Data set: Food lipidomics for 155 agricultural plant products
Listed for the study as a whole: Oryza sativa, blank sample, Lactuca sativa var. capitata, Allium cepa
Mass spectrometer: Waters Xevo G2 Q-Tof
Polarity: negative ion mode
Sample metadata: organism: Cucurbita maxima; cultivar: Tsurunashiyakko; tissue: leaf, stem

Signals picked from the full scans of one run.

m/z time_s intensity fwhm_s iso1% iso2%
738.504 207 1.4e3 3 - -
814.493 207 1.4e3 3 - -
997.557 207 1.2e3 3 - -
865.518 207 3.5e3 2 55 30
829.493 207 3.0e3 4 45 -
705.454 208 1.6e4 5 38 10
800.552 208 1.9e3 3 - -
972.544 208 1.3e3 8 76 -
791.496 208 1.2e3 11 - -
767.492 208 8.3e2 10 - -
981.583 210 2.4e5 6 58 21
815.502 210 2.3e5 7 - -
935.578 210 2.3e4 7 53 -
995.599 210 5.6e3 6 - -
998.571 210 2.2e3 5 - -
997.607 210 1.4e3 9 - -
792.498 210 1.2e3 8 - -
741.474 212 6.5e4 6 45 -
831.506 212 4.7e4 8 46 14
355.321 214 1.9e3 14 - -
822.532 216 5.4e4 7 50 15
857.518 216 1.7e3 7 - -
1485.974 216 1.3e3 13 - -
743.489 218 7.6e4 9 47 -
734.480 218 3.9e4 7 48 13
1487.981 218 8.6e3 5 90 37
1522.027 218 1.2e3 9 - -
1479.978 218 1.0e3 7 - -
693.475 218 1.0e3 5 - -
707.470 219 9.4e3 10 42 -
772.524 219 1.4e3 10 - -
176.841 219 1.0e3 17 - -
1451.980 219 9.2e2 7 - -
983.597 221 1.6e4 5 63 -
817.516 221 1.4e4 8 52 -
798.532 221 1.4e3 13 - -
756.485 221 1.2e3 9 - -
1580.021 223 1.2e3 11 - -
277.216 224 2.3e3 18 - -
819.528 227 8.3e5 8 48 16
773.522 227 1.4e4 11 43 -
760.550 227 1.1e4 8 - -
809.501 227 4.4e3 12 51 -
714.545 227 3.6e3 6 - -
1599.062 227 2.7e3 8 - -
776.532 227 1.0e3 6 - -
683.468 229 2.4e4 8 44 -
736.493 229 1.9e4 8 43 -
824.546 229 1.9e4 8 50 -
859.540 229 2.6e3 8 - -
845.531 229 2.1e3 10 - -
769.504 229 1.1e3 16 - -
960.599 231 5.3e4 6 - -
709.481 231 2.4e3 6 65 -
1496.021 231 1.8e3 14 - -
1433.015 231 1.5e3 12 92 -
1429.968 231 8.3e2 8 74 -
719.488 232 6.9e4 8 45 -
1435.036 232 2.8e3 16 - -
745.504 234 4.2e4 6 47 -
795.528 234 4.8e3 15 - -
835.534 234 1.2e3 8 - -
800.546 236 9.4e4 12 48 13
721.502 236 5.6e4 8 47 10
740.522 236 3.1e3 10 - -
1556.096 236 2.1e3 8 - -
1445.021 236 1.9e3 6 - -
1501.039 236 1.4e3 10 - -
771.514 236 8.4e2 16 - -
712.495 238 1.1e5 8 48 12
821.544 238 3.3e4 8 53 15
383.355 238 4.2e3 10 - -
1425.995 238 3.7e3 8 - -
1490.039 238 3.4e3 10 - -
1499.053 238 3.1e3 10 - -
747.520 240 3.1e4 8 - -
826.560 240 1.2e4 10 51 -
750.526 240 1.3e3 14 - -
1463.034 240 9.5e2 10 - -
738.510 242 1.0e4 8 - -
685.484 242 9.1e3 11 29 9
961.610 244 8.5e3 4 - -
659.469 244 2.8e3 7 - -
847.559 246 5.1e3 5 - -
776.543 246 1.7e3 7 - -
871.559 247 1.0e3 5 - -
787.516 247 8.6e3 5 51 -
815.542 247 3.3e3 13 44 -
180.840 247 1.1e3 60 - -
797.543 249 5.8e4 6 48 15
711.499 249 2.8e3 7 - -
1556.099 249 1.9e3 6 - -
1555.123 249 1.5e3 9 - -
918.651 249 1.2e3 4 - -
802.561 250 3.0e4 8 52 14
1467.047 250 2.8e3 5 73 59
1501.065 250 2.1e3 8 - -
1472.061 250 1.6e3 8 94 50
714.509 253 4.1e4 7 46 -
747.518 253 2.2e4 7 44 -
823.558 253 1.9e4 5 50 14
987.625 253 1.0e4 8 58 23
1494.062 253 1.9e3 7 46 -
1430.015 253 1.3e3 7 62 -
742.542 253 9.6e2 10 - -
1464.038 253 9.1e2 8 - -
813.529 256 3.5e3 9 - -
840.553 256 2.5e3 7 68 -
687.494 256 2.0e3 6 46 -
749.533 258 3.0e4 7 42 14
178.843 258 2.5e3 23 - -
560.479 258 1.8e3 4 - -
963.621 258 1.8e3 6 - -
824.540 259 8.3e2 3 - -
768.556 260 8.6e2 9 - -
828.575 261 2.2e4 8 50 16
740.524 261 1.5e4 6 50 14
1524.089 261 9.4e2 4 - -
411.385 263 8.2e3 5 23 -
799.559 263 7.8e3 5 64 -
942.489 266 1.8e3 7 86 -
951.514 267 3.4e5 5 76 44
965.529 267 9.5e3 4 67 44
951.755 267 2.5e3 6 - -
1095.396 267 9.1e2 6 - -
716.523 268 2.6e3 7 - -
197.809 268 1.1e3 8 - -
968.511 269 4.1e3 12 - -
1001.540 269 1.0e3 7 84 -
1065.489 270 2.7e3 7 86 74
990.537 270 2.7e3 7 69 33
941.487 270 2.2e3 11 - -
989.541 270 2.0e3 11 - -
970.510 270 1.4e3 5 36 -
1085.361 270 8.2e2 6 - -
804.577 272 6.3e3 7 42 -
739.526 272 8.7e2 4 - -
825.574 273 1.2e4 5 54 11
843.570 273 2.0e3 3 33 -
842.564 273 2.0e3 4 - -
946.674 273 1.7e3 6 37 -
922.639 273 1.4e3 5 - -
815.546 274 3.0e3 5 45 -
740.533 274 9.6e2 5 - -
1011.534 274 8.8e2 5 - -
800.545 274 1.1e3 12 48 -
742.540 276 6.1e3 6 55 13
1015.656 277 9.6e2 5 61 -
584.521 277 9.9e2 5 - -
830.592 279 1.2e4 8 49 16
802.567 279 2.1e3 12 - -
933.509 279 1.7e3 3 58 -
820.562 279 1.3e3 5 - -
581.528 280 4.2e3 4 52 -
801.573 280 2.1e3 3 - -
571.499 280 9.2e2 2 - -
1002.550 282 1.0e3 3 - -
195.809 282 8.9e2 7 - -
1003.536 282 8.8e2 6 - -
197.810 282 8.7e2 3 - -
951.515 283 4.5e4 5 78 49
966.529 283 1.3e3 4 - -
989.534 283 1.3e3 5 - -
965.531 283 1.1e3 4 - -
1004.489 283 9.9e2 6 - -
941.488 283 2.0e3 6 74 84
990.541 283 1.9e3 6 88 -
1003.473 283 1.1e3 6 - -
968.502 284 2.5e3 6 67 53
768.555 287 4.6e3 6 53 17
860.646 288 1.1e4 5 60 17
814.644 288 6.2e3 5 52 14
827.588 288 2.2e3 6 - -
928.646 288 9.1e2 7 51 -
850.619 289 7.7e3 5 44 40
912.606 289 2.7e3 4 43 -
829.586 289 8.3e2 10 - -
508.473 290 3.5e3 7 - -
877.637 290 3.3e3 6 60 -
856.611 290 2.8e3 9 - -
800.541 292 8.6e2 12 - -
440.420 292 1.1e3 4 - -
840.579 292 3.0e3 5 - -
857.611 292 1.6e3 7 - -
109.044 293 1.5e3 3 - -
439.417 293 3.6e3 6 - -
744.558 293 1.1e3 2 33 -
997.515 294 1.3e3 3 - -
935.519 294 8.0e3 4 79 45
450.350 294 1.3e3 5 36 -
197.808 295 9.5e2 9 - -
840.576 296 3.0e3 13 - -
844.647 296 1.8e3 6 61 -
832.610 297 3.3e3 6 - -
843.644 297 1.7e3 4 - -
834.623 297 1.3e3 5 72 -
841.581 297 1.8e3 16 - -
859.630 297 1.6e3 5 - -
842.635 298 2.9e3 4 - -
767.559 298 2.5e3 5 - -
